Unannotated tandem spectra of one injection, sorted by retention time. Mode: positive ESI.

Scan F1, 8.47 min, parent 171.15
100.1124: 12%; 113.1079: 2%; 115.8489: 1%; 154.1331: 2%; 171.1490: 100%

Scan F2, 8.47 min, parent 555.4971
107.0858: 48%; 109.1014: 81%; 111.1170: 67%; 119.0856: 28%; 121.1013: 44%; 123.1170: 53%; 133.1011: 50%; 135.1167: 28%; 137.1322: 25%; 141.1272: 100%;
147.1165: 49%; 149.1325: 34%; 151.1111: 31%; 161.1327: 44%; 163.1481: 31%; 165.1273: 25%; 175.1480: 37%; 179.1433: 31%; 245.2260: 89%; 253.2512: 39%;
263.2362: 62%; 299.2575: 32%

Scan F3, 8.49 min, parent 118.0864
100.1124: 22%; 118.0864: 100%

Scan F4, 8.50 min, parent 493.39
269.1351: 21%; 381.2607: 97%; 493.3857: 100%

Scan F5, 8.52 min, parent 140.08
111.0919: 3%; 116.9721: 100%; 122.0714: 34%; 123.0552: 4%; 123.0920: 8%; 126.9675: 3%; 140.0816: 51%

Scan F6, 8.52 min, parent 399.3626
109.0651: 100%; 109.1016: 9%; 111.1171: 4%; 121.1016: 8%; 123.0805: 10%; 123.1171: 5%; 135.1164: 5%; 137.1317: 3%; 145.1014: 5%; 147.1172: 4%;
149.1326: 5%; 159.1163: 4%; 163.1113: 4%; 163.1485: 8%; 173.1321: 3%; 177.1274: 5%; 217.1580: 3%; 241.1953: 8%; 255.2096: 3%; 303.3046: 8%;
381.3500: 23%; 399.3615: 67%

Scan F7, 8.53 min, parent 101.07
101.0349: 47%; 101.0713: 100%; 101.1077: 36%

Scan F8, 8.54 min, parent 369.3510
105.0702: 13%; 109.1015: 57%; 119.0856: 18%; 121.1010: 23%; 123.1169: 25%; 133.1009: 23%; 135.1167: 49%; 147.1167: 92%; 149.1328: 30%; 161.1322: 79%;
163.1475: 13%; 175.1477: 41%; 201.1634: 18%; 203.1794: 17%; 215.1793: 25%; 229.1946: 16%; 233.2261: 15%; 243.2103: 17%; 257.2265: 15%; 259.2420: 17%;
287.2728: 16%; 369.3509: 100%

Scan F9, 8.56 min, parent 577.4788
195.0988: 1%; 227.2003: 57%; 228.2037: 38%; 320.2279: 2%; 321.2395: 30%; 577.4798: 100%

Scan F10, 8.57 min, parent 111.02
110.0715: 4%; 111.0441: 1%; 111.0561: 2%; 111.0676: 3%; 111.0919: 100%

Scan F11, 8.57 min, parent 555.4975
107.0858: 31%; 109.1014: 97%; 111.1170: 63%; 119.0856: 44%; 121.1012: 40%; 123.1169: 51%; 133.1011: 52%; 135.1166: 40%; 137.0963: 25%; 137.1323: 27%;
147.1166: 54%; 149.1324: 30%; 151.1115: 30%; 155.1429: 67%; 161.1322: 60%; 163.1480: 33%; 165.1270: 34%; 173.1173: 27%; 175.1479: 40%; 179.1430: 33%;
245.2260: 100%; 263.2365: 50%

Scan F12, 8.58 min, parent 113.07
113.0599: 21%; 113.0713: 56%; 113.0836: 14%; 113.0904: 78%; 113.1075: 100%

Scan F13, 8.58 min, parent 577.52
169.0470: 2%; 227.2003: 100%; 228.2037: 75%; 319.2256: 2%; 320.2259: 4%; 321.2387: 19%

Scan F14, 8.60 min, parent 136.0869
103.0708: 2%; 107.0609: 2%; 109.0112: 2%; 109.0763: 26%; 111.1103: 1%; 119.0605: 7%; 121.0639: 1%; 136.0868: 100%

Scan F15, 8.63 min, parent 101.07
101.0349: 60%; 101.0714: 100%; 101.1077: 50%

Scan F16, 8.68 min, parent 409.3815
107.0856: 27%; 109.1013: 91%; 111.1172: 23%; 119.0860: 19%; 121.1015: 52%; 123.1167: 54%; 133.1014: 20%; 135.1167: 37%; 137.1323: 100%; 147.1164: 22%;
149.1322: 59%; 161.1317: 22%; 177.1641: 35%; 191.1792: 31%; 203.1796: 33%; 205.1944: 28%; 217.1946: 31%; 231.2108: 86%; 259.2424: 38%; 271.2419: 38%;
285.2568: 21%; 409.3837: 69%

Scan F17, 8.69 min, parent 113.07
113.0599: 12%; 113.0712: 58%; 113.0837: 10%; 113.0904: 75%; 113.1074: 100%

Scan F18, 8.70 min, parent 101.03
101.0349: 80%; 101.0714: 100%; 101.1076: 44%

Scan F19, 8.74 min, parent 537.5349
281.2947: 23%; 282.2788: 100%; 299.3054: 12%

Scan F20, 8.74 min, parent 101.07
101.0349: 70%; 101.0712: 100%; 101.0792: 13%; 101.1076: 49%

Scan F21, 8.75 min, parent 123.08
102.3310: 4%; 117.8494: 5%; 123.0795: 100%

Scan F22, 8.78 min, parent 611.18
133.0858: 11%; 149.0447: 3%; 167.0554: 14%; 221.0832: 7%; 239.0949: 25%; 240.0949: 14%; 283.2625: 100%; 285.0095: 33%; 286.0093: 30%; 299.0602: 22%;
300.0618: 21%; 344.9760: 3%; 345.9752: 3%; 355.0685: 31%; 356.0699: 41%; 374.0829: 2%; 401.9827: 2%; 407.1793: 2%; 416.0383: 3%; 418.9951: 8%;
419.9948: 14%

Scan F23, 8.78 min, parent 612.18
109.1013: 4%; 117.0912: 4%; 133.0857: 13%; 137.1327: 4%; 167.0549: 8%; 177.1638: 4%; 187.0966: 13%; 231.2099: 8%; 239.0939: 15%; 259.2421: 4%;
283.2627: 100%; 284.2659: 46%; 285.0087: 14%; 286.0103: 8%; 287.0058: 13%; 299.0611: 9%; 301.0587: 4%; 355.0699: 4%; 356.0699: 9%; 357.0676: 21%;
409.3828: 19%; 420.9896: 3%

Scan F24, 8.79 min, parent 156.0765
102.8866: 3%; 110.0715: 100%; 112.0868: 3%; 113.1074: 4%; 114.0665: 18%; 114.9591: 3%; 115.0504: 3%; 139.0739: 40%; 139.1229: 4%; 156.0781: 11%

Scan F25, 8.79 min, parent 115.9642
115.9645: 7%; 116.0707: 24%; 116.0824: 6%; 116.1072: 32%; 116.1198: 4%; 116.1435: 100%

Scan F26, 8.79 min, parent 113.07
113.0599: 15%; 113.0712: 59%; 113.0904: 88%; 113.1075: 100%

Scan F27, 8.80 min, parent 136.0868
107.0606: 1%; 109.0106: 1%; 109.0763: 29%; 119.0604: 5%; 121.0636: 1%; 121.1009: 2%; 136.0868: 100%

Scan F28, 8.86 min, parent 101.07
101.0349: 81%; 101.0713: 100%; 101.0792: 16%; 101.1077: 48%

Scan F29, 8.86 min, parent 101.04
101.0349: 97%; 101.0714: 100%; 101.1077: 45%

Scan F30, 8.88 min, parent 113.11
113.0599: 10%; 113.0713: 46%; 113.0837: 14%; 113.0905: 63%; 113.1075: 100%

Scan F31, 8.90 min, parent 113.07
113.0231: 2%; 113.0600: 11%; 113.0713: 42%; 113.0837: 11%; 113.0904: 62%; 113.1075: 100%

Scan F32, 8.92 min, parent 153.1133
107.0859: 3%; 109.0765: 3%; 109.1014: 3%; 110.0716: 14%; 111.0801: 7%; 111.0919: 21%; 112.0872: 100%; 117.9596: 2%; 126.1027: 3%; 135.1169: 4%;
136.0868: 27%; 153.1134: 60%

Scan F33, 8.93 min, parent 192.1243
108.0559: 3%; 109.0764: 17%; 110.0714: 32%; 111.0793: 19%; 111.0918: 5%; 112.0871: 17%; 124.0867: 17%; 134.0711: 17%; 136.0869: 4%; 138.1025: 4%;
148.0863: 3%; 149.0819: 6%; 150.0773: 4%; 150.1026: 16%; 151.0632: 3%; 151.0979: 50%; 152.1055: 15%; 165.1138: 11%; 175.0975: 24%; 186.7796: 4%;
192.1242: 100%

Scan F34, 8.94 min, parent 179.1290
110.0716: 4%; 111.0920: 3%; 120.0559: 3%; 136.0869: 3%; 137.0821: 100%; 138.1024: 7%; 161.0822: 2%; 162.1022: 5%; 179.1289: 16%

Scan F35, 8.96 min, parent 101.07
101.0349: 68%; 101.0714: 100%; 101.0793: 15%; 101.1077: 42%

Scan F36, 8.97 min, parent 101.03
101.0349: 84%; 101.0713: 100%; 101.1077: 36%

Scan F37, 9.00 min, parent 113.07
105.1309: 3%; 113.0715: 100%

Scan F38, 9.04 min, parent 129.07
111.0805: 4%; 111.0920: 10%; 112.0952: 100%

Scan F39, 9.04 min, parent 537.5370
281.2947: 24%; 282.2787: 100%; 299.3049: 14%

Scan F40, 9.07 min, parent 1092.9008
153.0044: 5%; 171.0135: 17%; 197.0115: 26%; 213.0069: 27%; 214.9858: 10%; 229.0011: 100%; 239.1123: 5%; 240.9834: 7%; 247.0110: 18%; 254.9641: 5%;
254.9974: 5%; 267.0898: 23%; 270.9940: 6%; 281.1055: 11%; 283.0840: 7%; 325.0772: 18%; 358.4172: 5%; 433.2960: 9%; 449.2909: 5%; 601.4859: 81%;
769.6712: 42%; 850.8795: 6%

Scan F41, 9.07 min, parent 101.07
100.3320: 1%; 101.0349: 69%; 101.0713: 100%; 101.1077: 45%

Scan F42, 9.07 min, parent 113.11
113.0597: 10%; 113.0713: 47%; 113.0837: 12%; 113.0904: 63%; 113.1075: 100%

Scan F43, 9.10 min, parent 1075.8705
171.0142: 34%; 197.0115: 23%; 213.0062: 33%; 214.9853: 32%; 229.0013: 100%; 232.9957: 9%; 239.1122: 8%; 240.9834: 9%; 247.0113: 25%; 254.9625: 16%;
254.9985: 9%; 267.0893: 20%; 268.9790: 5%; 281.1048: 17%; 283.0844: 9%; 325.0775: 15%; 339.0919: 7%; 433.2982: 6%; 435.2761: 9%; 601.4830: 56%;
769.6652: 27%; 1018.7452: 5%

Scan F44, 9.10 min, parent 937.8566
179.1818: 2%; 191.9356: 2%; 197.0122: 20%; 198.9903: 13%; 210.9909: 3%; 213.0066: 41%; 214.9855: 37%; 223.0279: 3%; 229.0014: 100%; 230.9809: 4%;
231.0170: 3%; 232.9959: 22%; 247.0118: 22%; 248.9905: 5%; 269.0711: 3%; 326.2441: 2%; 337.7451: 3%; 377.2690: 3%; 435.2747: 5%; 473.0078: 3%;
930.5702: 3%; 937.8617: 22%

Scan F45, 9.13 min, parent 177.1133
110.0714: 3%; 120.0558: 4%; 136.0870: 3%; 137.0820: 100%; 138.1024: 5%; 161.0819: 3%; 162.1019: 4%

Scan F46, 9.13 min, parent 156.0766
110.0715: 100%; 111.0921: 3%; 112.0872: 3%; 114.0666: 22%; 139.0740: 50%; 139.1229: 4%; 146.9420: 2%; 156.0779: 14%

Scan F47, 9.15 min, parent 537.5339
281.2947: 21%; 282.2788: 100%; 299.3051: 15%

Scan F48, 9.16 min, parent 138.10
110.0717: 2%; 111.0918: 5%; 120.0557: 2%; 121.0761: 32%; 138.1024: 100%

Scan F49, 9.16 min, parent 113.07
112.0876: 2%; 113.0599: 14%; 113.0712: 45%; 113.0837: 8%; 113.0903: 61%; 113.1075: 100%

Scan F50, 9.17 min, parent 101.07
101.0348: 70%; 101.0713: 100%; 101.0792: 13%; 101.1077: 40%

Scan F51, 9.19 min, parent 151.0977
105.0704: 2%; 107.0857: 4%; 109.0648: 2%; 109.0762: 9%; 110.0715: 45%; 111.0794: 66%; 123.0798: 4%; 124.0870: 15%; 133.1008: 2%; 134.0712: 11%;
151.0977: 100%

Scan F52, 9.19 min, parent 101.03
101.0349: 81%; 101.0713: 100%; 101.0792: 15%; 101.1076: 36%

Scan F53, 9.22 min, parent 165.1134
107.0604: 11%; 109.0761: 3%; 110.0716: 3%; 111.0794: 2%; 111.0915: 11%; 119.0858: 6%; 121.0763: 6%; 122.0715: 17%; 123.0667: 12%; 123.0918: 13%;
123.1169: 2%; 124.0506: 5%; 124.0870: 66%; 125.0947: 9%; 136.0864: 2%; 137.0599: 7%; 137.0963: 5%; 138.1027: 9%; 147.0804: 3%; 148.0867: 36%;
150.1030: 2%; 165.1134: 100%

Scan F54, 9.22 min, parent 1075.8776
171.0135: 21%; 197.0114: 18%; 213.0064: 37%; 214.9853: 25%; 229.0010: 100%; 232.9963: 10%; 247.0116: 25%; 254.9608: 16%; 254.9995: 20%; 267.0887: 9%;
281.1044: 31%; 281.2931: 34%; 282.2768: 63%; 283.0833: 20%; 283.2814: 46%; 285.0095: 16%; 299.3056: 27%; 300.3078: 19%; 325.0769: 9%; 435.2766: 8%;
601.4835: 57%; 769.6736: 38%

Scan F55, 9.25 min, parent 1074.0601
281.2947: 38%; 282.2787: 100%; 285.0094: 5%; 299.0605: 3%; 299.3052: 40%; 355.0695: 5%; 359.0282: 5%; 537.5354: 4%

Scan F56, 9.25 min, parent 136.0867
107.0609: 1%; 109.0105: 2%; 109.0764: 31%; 119.0604: 6%; 121.1013: 2%; 136.0869: 100%

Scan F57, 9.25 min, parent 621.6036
211.0939: 67%; 248.8030: 2%; 281.2954: 26%; 282.2787: 100%; 299.3058: 29%; 535.4312: 3%

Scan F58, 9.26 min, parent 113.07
113.0598: 17%; 113.0714: 52%; 113.0837: 13%; 113.0904: 76%; 113.1075: 100%

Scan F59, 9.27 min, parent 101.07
101.0349: 63%; 101.0713: 100%; 101.1077: 35%

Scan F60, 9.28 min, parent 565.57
281.2948: 23%; 282.2787: 100%; 299.3052: 12%; 309.3258: 22%; 310.3098: 100%; 327.3360: 13%

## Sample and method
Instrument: qExactive
Study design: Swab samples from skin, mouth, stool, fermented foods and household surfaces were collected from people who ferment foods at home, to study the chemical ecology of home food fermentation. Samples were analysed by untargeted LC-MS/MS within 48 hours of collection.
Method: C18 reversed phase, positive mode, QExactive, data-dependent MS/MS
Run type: blank
Project: Fermentation Festival Samples GNPS
